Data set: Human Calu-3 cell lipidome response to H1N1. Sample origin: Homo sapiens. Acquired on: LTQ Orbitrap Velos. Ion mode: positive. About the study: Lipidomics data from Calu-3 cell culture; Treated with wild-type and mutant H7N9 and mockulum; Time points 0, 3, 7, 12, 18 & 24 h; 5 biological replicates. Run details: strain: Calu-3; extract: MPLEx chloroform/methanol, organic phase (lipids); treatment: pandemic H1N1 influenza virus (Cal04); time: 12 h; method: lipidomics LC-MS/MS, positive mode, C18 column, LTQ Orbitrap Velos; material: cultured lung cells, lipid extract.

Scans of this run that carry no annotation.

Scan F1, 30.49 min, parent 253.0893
S [> 20 %]: 193.063, 195.094, 211.049, 235.140
M [5–20 %]: 121.136, 169.116, 175.096, 177.020, 179.197, 207.131, 211.914, 217.275, 225.276, 236.106
W [≤ 5 %]: 111.131, 165.028, 189.082, 205.194

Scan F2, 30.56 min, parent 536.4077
S [> 20 %]: 536.407
M [5–20 %]: 104.107, 149.045, 240.099, 281.051, 299.061, 415.036, 476.869
W [≤ 5 %]: 167.055, 181.026, 184.073, 221.084, 223.064, 320.919, 341.017, 344.976, 359.028, 417.856

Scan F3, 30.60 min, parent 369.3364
S [> 20 %]: 85.098, 243.214, 267.250, 285.213, 327.030, 351.197
M [5–20 %]: 147.151, 161.085, 203.230, 215.057, 233.179, 259.283, 281.111, 287.215, 309.218, 313.178, 339.354, 352.029

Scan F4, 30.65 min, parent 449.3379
S [> 20 %]: 364.830, 389.132, 413.267, 431.254
M [5–20 %]: 228.173, 239.060, 243.087, 287.156, 305.189, 345.308, 351.132, 358.006, 367.197, 405.378, 408.255, 421.234, 432.706, 440.477

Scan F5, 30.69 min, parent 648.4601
S [> 20 %]: 184.022
W [≤ 5 %]: 563.144, 588.412, 630.420

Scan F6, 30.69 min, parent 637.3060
S [> 20 %]: 525.180, 581.242
M [5–20 %]: 337.024, 393.086
W [≤ 5 %]: 184.073, 469.118

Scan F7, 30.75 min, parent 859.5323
S [> 20 %]: 184.084, 353.123, 577.453, 599.496, 674.706, 771.717, 772.702, 774.386, 799.738, 800.751, 815.549, 827.671, 840.887, 841.632, 842.670
M [5–20 %]: 589.338, 761.756, 816.555

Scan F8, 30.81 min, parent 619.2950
S [> 20 %]: 563.277, 589.340
M [5–20 %]: 361.264, 417.226, 507.181
W [≤ 5 %]: 473.392, 533.336

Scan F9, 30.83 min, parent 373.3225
S [> 20 %]: 101.060, 102.063, 111.044, 112.047, 129.055, 130.058, 187.096
M [5–20 %]: 103.064, 113.047, 131.059, 246.963, 284.267
W [≤ 5 %]: 137.133, 154.912, 207.218, 297.372

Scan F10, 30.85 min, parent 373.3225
S [> 20 %]: 243.101, 260.147, 261.161
M [5–20 %]: 129.015, 130.014, 131.081, 147.023, 148.014, 148.966, 241.153, 242.166, 259.164, 355.274
W [≤ 5 %]: 111.025, 187.142, 356.722

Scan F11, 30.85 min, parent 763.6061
S [> 20 %]: 184.073, 185.077, 665.454
M [5–20 %]: 186.077, 393.299
W [≤ 5 %]: 209.220, 219.175, 262.014, 328.089, 328.124, 370.173, 391.417, 401.369, 415.377, 428.385, 546.299, 562.322, 686.695

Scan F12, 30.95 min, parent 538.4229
S [> 20 %]: 104.107, 419.852, 478.866, 538.422
M [5–20 %]: 167.980, 184.073, 304.904, 322.915, 453.857, 477.271, 479.868
W [≤ 5 %]: 149.045, 301.059, 360.839, 417.034, 420.854, 435.847, 436.854
